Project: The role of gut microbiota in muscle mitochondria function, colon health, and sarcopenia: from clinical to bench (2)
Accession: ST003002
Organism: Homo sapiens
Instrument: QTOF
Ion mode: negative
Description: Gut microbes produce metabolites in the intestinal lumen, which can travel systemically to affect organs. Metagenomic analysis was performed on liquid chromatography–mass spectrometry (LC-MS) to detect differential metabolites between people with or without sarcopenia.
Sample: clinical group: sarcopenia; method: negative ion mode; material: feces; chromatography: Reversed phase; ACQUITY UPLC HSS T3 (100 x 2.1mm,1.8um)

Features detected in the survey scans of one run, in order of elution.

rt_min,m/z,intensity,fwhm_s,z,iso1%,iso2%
6.38,981.443,7.7e2,4,1,44,-
6.38,373.168,6.2e2,5,-,-,-
6.38,469.108,3.4e2,2,-,-,-
6.39,411.184,8.7e2,3,-,-,-
6.39,466.243,5.4e2,4,-,-,-
6.39,266.588,6.1e2,9,-,-,-
6.39,875.495,5.7e2,3,1,58,-
6.39,509.198,4.8e2,6,-,-,-
6.39,935.556,4.7e2,2,-,-,-
6.39,463.307,4.6e2,2,-,-,-
6.39,571.166,3.8e2,3,-,-,-
6.39,158.847,3.0e2,6,-,-,-
6.39,266.604,2.5e2,3,-,-,-
6.40,569.208,1.6e3,6,1,23,-
6.40,529.198,5.3e2,7,-,-,-
6.40,439.226,4.7e2,3,-,-,-
6.40,1061.544,2.7e2,4,-,-,-
6.41,572.184,1.2e3,7,-,-,-
6.41,403.248,1.1e3,4,1,27,-
6.41,467.298,5.8e2,6,-,-,-
6.41,880.523,3.2e2,7,-,-,-
6.42,591.189,8.0e2,7,-,-,-
6.42,556.326,4.1e2,3,-,-,-
6.42,635.178,2.9e2,3,-,-,-
6.43,470.273,3.9e2,7,-,-,-
6.43,545.167,3.5e2,5,-,-,-
6.43,607.157,3.3e2,5,-,-,-
6.43,285.124,3.6e2,5,-,-,-
6.43,572.324,3.2e2,4,-,-,-
6.43,408.283,3.0e2,3,-,-,-
6.44,588.287,2.5e2,3,-,-,-
6.46,317.149,5.0e2,10,-,-,-
6.47,587.285,7.8e2,6,-,-,-
6.47,446.234,4.0e2,6,-,-,-
6.47,1061.572,3.1e2,2,-,-,-
6.47,603.280,2.8e2,5,-,-,-
6.48,415.215,8.0e2,4,-,-,-
6.48,187.134,5.0e2,11,-,-,-
6.49,652.325,8.6e2,5,-,-,-
6.49,589.328,6.6e2,7,-,-,-
